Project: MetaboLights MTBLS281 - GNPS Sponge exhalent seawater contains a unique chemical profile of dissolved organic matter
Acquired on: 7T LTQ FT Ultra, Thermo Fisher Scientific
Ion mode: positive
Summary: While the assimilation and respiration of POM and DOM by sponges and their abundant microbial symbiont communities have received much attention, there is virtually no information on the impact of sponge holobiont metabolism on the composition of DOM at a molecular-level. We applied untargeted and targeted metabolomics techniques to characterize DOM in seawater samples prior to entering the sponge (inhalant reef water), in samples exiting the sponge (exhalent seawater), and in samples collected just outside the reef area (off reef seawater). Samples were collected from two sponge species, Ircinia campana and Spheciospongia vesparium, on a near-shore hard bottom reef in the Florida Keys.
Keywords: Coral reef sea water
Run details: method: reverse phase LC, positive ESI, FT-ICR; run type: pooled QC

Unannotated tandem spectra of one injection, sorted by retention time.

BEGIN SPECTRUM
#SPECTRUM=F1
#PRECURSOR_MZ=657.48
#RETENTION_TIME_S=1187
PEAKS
m/z = 541.532, height = 1.00
m/z = 639.355, height = 0.79
m/z = 621.182, height = 0.63
m/z = 611.475, height = 0.38
m/z = 539.650, height = 0.38
m/z = 345.265, height = 0.36
m/z = 640.421, height = 0.26
m/z = 239.204, height = 0.25
m/z = 484.375, height = 0.23
m/z = 587.401, height = 0.19
m/z = 589.002, height = 0.17
m/z = 525.205, height = 0.17
m/z = 621.961, height = 0.15
m/z = 572.621, height = 0.13
END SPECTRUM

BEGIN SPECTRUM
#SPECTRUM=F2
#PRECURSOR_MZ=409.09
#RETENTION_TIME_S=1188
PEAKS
m/z = 281.188, height = 1.00
m/z = 391.118, height = 0.31
m/z = 267.208, height = 0.30
m/z = 166.983, height = 0.19
m/z = 163.205, height = 0.16
m/z = 231.018, height = 0.13
m/z = 169.105, height = 0.12
m/z = 335.308, height = 0.08
m/z = 203.039, height = 0.08
m/z = 277.304, height = 0.07
m/z = 282.084, height = 0.07
m/z = 279.005, height = 0.06
m/z = 363.189, height = 0.06
m/z = 377.305, height = 0.06
END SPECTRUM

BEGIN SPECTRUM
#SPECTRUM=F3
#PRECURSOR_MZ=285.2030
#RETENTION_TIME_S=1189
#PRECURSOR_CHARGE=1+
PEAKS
m/z = 267.071, height = 1.00
m/z = 257.163, height = 0.16
m/z = 217.272, height = 0.15
m/z = 164.977, height = 0.15
m/z = 225.010, height = 0.09
m/z = 249.113, height = 0.07
m/z = 136.920, height = 0.06
m/z = 268.081, height = 0.06
m/z = 154.920, height = 0.05
m/z = 258.124, height = 0.04
m/z = 240.953, height = 0.04
m/z = 199.965, height = 0.04
m/z = 151.079, height = 0.03
END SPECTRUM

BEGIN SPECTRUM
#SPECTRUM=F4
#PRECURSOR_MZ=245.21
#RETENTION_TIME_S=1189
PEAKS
m/z = 227.165, height = 1.00
m/z = 245.208, height = 0.46
m/z = 203.961, height = 0.22
m/z = 202.021, height = 0.19
m/z = 228.231, height = 0.17
m/z = 203.202, height = 0.12
m/z = 171.154, height = 0.11
m/z = 175.030, height = 0.06
m/z = 182.872, height = 0.05
m/z = 185.877, height = 0.04
m/z = 209.124, height = 0.04
m/z = 230.288, height = 0.04
m/z = 231.283, height = 0.04
m/z = 189.217, height = 0.03
END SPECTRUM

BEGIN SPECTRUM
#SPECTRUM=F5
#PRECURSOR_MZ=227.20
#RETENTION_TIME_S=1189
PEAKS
m/z = 209.208, height = 1.00
m/z = 198.940, height = 0.21
m/z = 158.947, height = 0.16
m/z = 191.123, height = 0.16
m/z = 167.923, height = 0.15
m/z = 126.973, height = 0.11
m/z = 171.863, height = 0.08
m/z = 148.129, height = 0.04
m/z = 185.213, height = 0.04
END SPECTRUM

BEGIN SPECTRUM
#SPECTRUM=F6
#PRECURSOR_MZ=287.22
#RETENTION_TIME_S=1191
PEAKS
m/z = 269.109, height = 1.00
m/z = 259.123, height = 0.14
m/z = 251.241, height = 0.12
m/z = 229.097, height = 0.08
m/z = 245.082, height = 0.08
m/z = 270.228, height = 0.07
m/z = 259.866, height = 0.07
m/z = 231.093, height = 0.06
m/z = 168.093, height = 0.06
m/z = 195.151, height = 0.05
m/z = 223.231, height = 0.05
m/z = 212.887, height = 0.04
m/z = 203.124, height = 0.04
m/z = 185.161, height = 0.04
END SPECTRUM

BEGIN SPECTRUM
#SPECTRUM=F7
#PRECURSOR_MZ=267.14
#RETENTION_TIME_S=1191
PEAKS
m/z = 249.155, height = 1.00
m/z = 221.091, height = 0.65
m/z = 153.080, height = 0.20
m/z = 180.966, height = 0.20
m/z = 192.992, height = 0.15
m/z = 250.091, height = 0.13
m/z = 239.130, height = 0.10
m/z = 105.008, height = 0.10
m/z = 165.142, height = 0.09
m/z = 205.016, height = 0.08
m/z = 178.972, height = 0.07
m/z = 83.104, height = 0.06
m/z = 206.951, height = 0.05
m/z = 188.179, height = 0.05
END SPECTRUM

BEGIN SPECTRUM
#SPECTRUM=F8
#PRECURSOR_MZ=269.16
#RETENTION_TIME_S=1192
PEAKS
m/z = 251.116, height = 1.00
m/z = 223.051, height = 0.68
m/z = 227.059, height = 0.12
m/z = 241.228, height = 0.10
m/z = 195.109, height = 0.09
m/z = 233.132, height = 0.09
m/z = 141.145, height = 0.07
m/z = 251.803, height = 0.05
m/z = 184.980, height = 0.04
m/z = 149.086, height = 0.04
m/z = 227.913, height = 0.03
m/z = 161.021, height = 0.03
END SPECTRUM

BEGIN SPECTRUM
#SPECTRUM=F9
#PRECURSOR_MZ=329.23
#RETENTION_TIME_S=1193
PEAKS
m/z = 311.211, height = 1.00
m/z = 293.219, height = 0.36
m/z = 269.274, height = 0.29
m/z = 267.091, height = 0.22
m/z = 259.169, height = 0.13
m/z = 307.975, height = 0.13
m/z = 202.157, height = 0.11
m/z = 214.972, height = 0.10
m/z = 168.926, height = 0.10
m/z = 160.974, height = 0.10
m/z = 241.252, height = 0.08
m/z = 271.234, height = 0.07
m/z = 252.981, height = 0.07
m/z = 284.008, height = 0.07
END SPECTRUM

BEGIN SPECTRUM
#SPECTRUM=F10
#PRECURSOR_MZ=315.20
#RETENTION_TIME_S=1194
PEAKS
m/z = 297.165, height = 1.00
m/z = 268.964, height = 0.39
m/z = 255.317, height = 0.35
m/z = 259.157, height = 0.26
m/z = 251.180, height = 0.24
m/z = 277.204, height = 0.22
m/z = 298.147, height = 0.20
m/z = 273.243, height = 0.16
m/z = 154.083, height = 0.16
m/z = 279.044, height = 0.15
m/z = 213.144, height = 0.15
m/z = 232.177, height = 0.13
m/z = 158.145, height = 0.12
m/z = 252.985, height = 0.09
END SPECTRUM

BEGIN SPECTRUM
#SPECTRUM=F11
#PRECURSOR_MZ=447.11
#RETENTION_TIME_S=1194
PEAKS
m/z = 432.179, height = 1.00
m/z = 429.041, height = 0.45
m/z = 431.013, height = 0.30
m/z = 383.155, height = 0.29
m/z = 319.211, height = 0.21
m/z = 403.154, height = 0.20
m/z = 427.977, height = 0.19
m/z = 389.182, height = 0.16
m/z = 383.829, height = 0.16
m/z = 399.171, height = 0.14
m/z = 433.136, height = 0.13
m/z = 411.206, height = 0.12
m/z = 320.136, height = 0.11
m/z = 217.979, height = 0.10
END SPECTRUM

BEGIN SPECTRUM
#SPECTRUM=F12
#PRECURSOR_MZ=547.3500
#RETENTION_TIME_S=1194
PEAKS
m/z = 529.069, height = 1.00
m/z = 487.333, height = 0.97
m/z = 537.544, height = 0.44
m/z = 419.106, height = 0.37
m/z = 503.531, height = 0.31
m/z = 510.972, height = 0.31
m/z = 431.229, height = 0.26
m/z = 451.324, height = 0.23
m/z = 530.338, height = 0.19
m/z = 453.277, height = 0.16
m/z = 427.248, height = 0.14
m/z = 447.289, height = 0.13
m/z = 420.443, height = 0.11
m/z = 429.373, height = 0.10
END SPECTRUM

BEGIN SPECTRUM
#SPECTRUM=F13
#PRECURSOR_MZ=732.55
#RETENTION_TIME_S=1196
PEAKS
m/z = 669.312, height = 1.00
m/z = 604.265, height = 0.85
m/z = 628.348, height = 0.78
m/z = 694.479, height = 0.74
m/z = 664.914, height = 0.49
m/z = 327.129, height = 0.42
m/z = 606.865, height = 0.40
m/z = 569.616, height = 0.24
m/z = 654.956, height = 0.21
m/z = 714.291, height = 0.16
m/z = 461.250, height = 0.10
END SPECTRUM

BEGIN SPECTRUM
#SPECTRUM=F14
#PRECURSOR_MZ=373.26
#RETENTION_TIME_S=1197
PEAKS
m/z = 355.216, height = 1.00
m/z = 341.212, height = 0.30
m/z = 356.263, height = 0.26
m/z = 261.077, height = 0.19
m/z = 323.071, height = 0.16
m/z = 337.137, height = 0.11
m/z = 329.237, height = 0.10
m/z = 327.006, height = 0.10
m/z = 328.359, height = 0.08
m/z = 342.131, height = 0.08
m/z = 294.924, height = 0.07
m/z = 263.066, height = 0.06
m/z = 326.224, height = 0.06
m/z = 150.895, height = 0.06
END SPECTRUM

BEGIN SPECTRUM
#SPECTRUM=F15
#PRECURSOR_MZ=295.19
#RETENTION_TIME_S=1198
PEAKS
m/z = 277.034, height = 1.00
m/z = 221.125, height = 0.99
m/z = 239.100, height = 0.40
m/z = 249.284, height = 0.19
m/z = 226.928, height = 0.14
m/z = 195.022, height = 0.12
m/z = 259.155, height = 0.12
m/z = 185.146, height = 0.11
m/z = 180.093, height = 0.06
m/z = 278.128, height = 0.06
m/z = 234.992, height = 0.05
m/z = 263.061, height = 0.04
m/z = 117.076, height = 0.04
m/z = 200.193, height = 0.03
END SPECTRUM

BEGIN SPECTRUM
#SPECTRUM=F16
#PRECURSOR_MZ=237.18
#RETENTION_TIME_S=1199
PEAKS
m/z = 219.008, height = 1.00
m/z = 167.045, height = 0.27
m/z = 201.104, height = 0.26
m/z = 151.112, height = 0.10
m/z = 161.110, height = 0.07
m/z = 133.115, height = 0.06
m/z = 180.950, height = 0.06
m/z = 182.118, height = 0.05
m/z = 195.947, height = 0.05
m/z = 222.025, height = 0.04
m/z = 162.875, height = 0.04
m/z = 209.163, height = 0.03
m/z = 149.126, height = 0.03
END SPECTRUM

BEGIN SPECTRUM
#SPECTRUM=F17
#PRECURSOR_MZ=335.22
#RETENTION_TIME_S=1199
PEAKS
m/z = 317.067, height = 1.00
m/z = 299.097, height = 0.22
m/z = 197.170, height = 0.16
m/z = 289.156, height = 0.15
m/z = 273.058, height = 0.14
m/z = 317.868, height = 0.13
m/z = 307.298, height = 0.12
m/z = 293.273, height = 0.12
m/z = 290.156, height = 0.11
m/z = 277.918, height = 0.09
m/z = 222.897, height = 0.08
m/z = 247.074, height = 0.06
m/z = 250.038, height = 0.05
m/z = 249.085, height = 0.05
END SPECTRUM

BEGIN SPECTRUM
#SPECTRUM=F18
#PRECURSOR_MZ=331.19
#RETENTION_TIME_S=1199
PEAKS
m/z = 313.183, height = 1.00
m/z = 294.949, height = 0.21
m/z = 300.309, height = 0.15
m/z = 299.149, height = 0.13
m/z = 314.096, height = 0.13
m/z = 245.165, height = 0.13
m/z = 285.128, height = 0.12
m/z = 163.100, height = 0.11
m/z = 271.073, height = 0.08
m/z = 286.951, height = 0.08
m/z = 243.208, height = 0.07
m/z = 296.114, height = 0.07
m/z = 227.250, height = 0.07
m/z = 303.246, height = 0.07
END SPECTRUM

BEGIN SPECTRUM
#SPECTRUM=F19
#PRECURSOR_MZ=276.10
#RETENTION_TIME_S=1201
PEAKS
m/z = 258.069, height = 1.00
m/z = 248.179, height = 0.62
m/z = 204.184, height = 0.32
m/z = 190.050, height = 0.27
m/z = 232.136, height = 0.24
m/z = 244.298, height = 0.21
m/z = 220.094, height = 0.20
m/z = 231.050, height = 0.19
m/z = 206.239, height = 0.17
m/z = 217.155, height = 0.17
m/z = 213.925, height = 0.14
m/z = 240.258, height = 0.14
m/z = 174.947, height = 0.13
m/z = 179.032, height = 0.12
END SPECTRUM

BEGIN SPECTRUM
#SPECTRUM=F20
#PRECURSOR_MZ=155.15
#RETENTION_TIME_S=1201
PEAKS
m/z = 155.149, height = 1.00
m/z = 72.878, height = 0.87
m/z = 137.068, height = 0.15
m/z = 108.961, height = 0.09
m/z = 126.866, height = 0.08
m/z = 138.122, height = 0.06
m/z = 100.115, height = 0.04
m/z = 86.119, height = 0.03
END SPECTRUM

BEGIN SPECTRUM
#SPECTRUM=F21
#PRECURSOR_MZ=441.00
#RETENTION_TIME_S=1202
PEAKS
m/z = 423.117, height = 1.00
m/z = 422.059, height = 0.68
m/z = 394.846, height = 0.28
m/z = 405.339, height = 0.25
m/z = 277.167, height = 0.23
m/z = 404.130, height = 0.22
m/z = 408.922, height = 0.18
m/z = 396.069, height = 0.17
m/z = 411.132, height = 0.15
m/z = 404.786, height = 0.14
m/z = 310.937, height = 0.12
m/z = 394.165, height = 0.11
m/z = 364.255, height = 0.10
m/z = 205.174, height = 0.08
END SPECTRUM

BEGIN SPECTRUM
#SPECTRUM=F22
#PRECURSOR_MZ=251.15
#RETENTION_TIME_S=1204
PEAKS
m/z = 205.001, height = 1.00
m/z = 191.105, height = 0.62
m/z = 233.129, height = 0.55
m/z = 188.905, height = 0.52
m/z = 201.110, height = 0.44
m/z = 179.062, height = 0.33
m/z = 145.027, height = 0.31
m/z = 193.081, height = 0.31
m/z = 132.984, height = 0.22
m/z = 223.166, height = 0.20
m/z = 159.084, height = 0.19
m/z = 199.220, height = 0.17
m/z = 215.225, height = 0.15
m/z = 167.062, height = 0.14
END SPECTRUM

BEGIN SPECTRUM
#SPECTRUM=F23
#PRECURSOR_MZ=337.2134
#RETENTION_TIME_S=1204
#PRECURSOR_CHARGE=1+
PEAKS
m/z = 319.075, height = 1.00
m/z = 283.272, height = 0.92
m/z = 309.065, height = 0.35
m/z = 293.175, height = 0.25
m/z = 211.857, height = 0.16
m/z = 263.070, height = 0.14
m/z = 322.235, height = 0.13
m/z = 302.032, height = 0.11
m/z = 282.063, height = 0.11
m/z = 235.247, height = 0.10
m/z = 200.065, height = 0.09
m/z = 291.029, height = 0.08
m/z = 209.980, height = 0.08
m/z = 174.005, height = 0.08
END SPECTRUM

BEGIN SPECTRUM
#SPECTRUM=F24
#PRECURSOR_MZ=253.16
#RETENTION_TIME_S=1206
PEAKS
m/z = 203.153, height = 1.00
m/z = 181.061, height = 0.75
m/z = 235.181, height = 0.58
m/z = 206.978, height = 0.22
m/z = 201.179, height = 0.18
m/z = 197.169, height = 0.17
m/z = 177.148, height = 0.16
m/z = 147.124, height = 0.16
m/z = 153.201, height = 0.11
m/z = 125.170, height = 0.10
m/z = 183.126, height = 0.10
m/z = 137.031, height = 0.10
m/z = 192.978, height = 0.10
m/z = 219.154, height = 0.09
END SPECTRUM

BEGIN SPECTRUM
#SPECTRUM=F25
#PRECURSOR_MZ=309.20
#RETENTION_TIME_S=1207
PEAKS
m/z = 291.101, height = 1.00
m/z = 273.183, height = 0.13
m/z = 281.142, height = 0.12
m/z = 282.256, height = 0.08
m/z = 264.117, height = 0.06
m/z = 121.089, height = 0.05
m/z = 263.259, height = 0.05
m/z = 254.991, height = 0.04
m/z = 126.835, height = 0.04
m/z = 233.160, height = 0.04
m/z = 239.056, height = 0.03
m/z = 271.241, height = 0.03
m/z = 268.180, height = 0.03
END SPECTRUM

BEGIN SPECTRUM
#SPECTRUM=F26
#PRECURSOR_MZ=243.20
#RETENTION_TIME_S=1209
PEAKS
m/z = 225.094, height = 1.00
m/z = 207.094, height = 0.30
m/z = 174.960, height = 0.11
m/z = 173.103, height = 0.08
m/z = 197.945, height = 0.07
m/z = 215.112, height = 0.05
m/z = 228.018, height = 0.04
m/z = 201.057, height = 0.03
END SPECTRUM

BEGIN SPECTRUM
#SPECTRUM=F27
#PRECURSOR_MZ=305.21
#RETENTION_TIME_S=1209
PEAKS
m/z = 287.093, height = 1.00
m/z = 201.247, height = 0.24
m/z = 272.824, height = 0.23
m/z = 259.273, height = 0.21
m/z = 269.157, height = 0.16
m/z = 189.203, height = 0.14
m/z = 261.265, height = 0.13
m/z = 288.147, height = 0.09
m/z = 268.147, height = 0.09
m/z = 133.170, height = 0.09
m/z = 270.198, height = 0.08
m/z = 247.199, height = 0.08
m/z = 231.120, height = 0.08
m/z = 262.957, height = 0.07
END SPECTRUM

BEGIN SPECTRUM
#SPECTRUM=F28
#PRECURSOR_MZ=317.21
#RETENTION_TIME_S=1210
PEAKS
m/z = 299.318, height = 1.00
m/z = 257.147, height = 0.50
m/z = 236.129, height = 0.46
m/z = 243.259, height = 0.44
m/z = 271.283, height = 0.30
m/z = 285.133, height = 0.25
m/z = 196.007, height = 0.18
m/z = 272.262, height = 0.16
m/z = 143.063, height = 0.15
m/z = 205.109, height = 0.15
m/z = 217.126, height = 0.15
m/z = 247.099, height = 0.13
m/z = 171.200, height = 0.13
m/z = 256.322, height = 0.13
END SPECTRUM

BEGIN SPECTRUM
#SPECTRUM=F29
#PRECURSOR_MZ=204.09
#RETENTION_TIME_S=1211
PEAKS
m/z = 126.065, height = 1.00
m/z = 186.028, height = 0.80
m/z = 162.034, height = 0.56
m/z = 168.038, height = 0.41
m/z = 138.096, height = 0.36
m/z = 134.174, height = 0.30
m/z = 148.080, height = 0.27
m/z = 144.104, height = 0.22
m/z = 189.113, height = 0.17
m/z = 124.994, height = 0.16
m/z = 174.113, height = 0.14
m/z = 115.868, height = 0.13
m/z = 187.204, height = 0.13
m/z = 172.114, height = 0.13
END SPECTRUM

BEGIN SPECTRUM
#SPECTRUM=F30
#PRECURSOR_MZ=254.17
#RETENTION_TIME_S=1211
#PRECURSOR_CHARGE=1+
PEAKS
m/z = 236.087, height = 1.00
m/z = 204.217, height = 0.54
m/z = 203.182, height = 0.34
m/z = 202.125, height = 0.29
m/z = 179.982, height = 0.27
m/z = 220.148, height = 0.23
m/z = 148.076, height = 0.17
m/z = 150.167, height = 0.17
m/z = 212.174, height = 0.15
m/z = 139.069, height = 0.14
m/z = 208.029, height = 0.12
m/z = 124.950, height = 0.12
m/z = 182.121, height = 0.10
m/z = 237.228, height = 0.10
END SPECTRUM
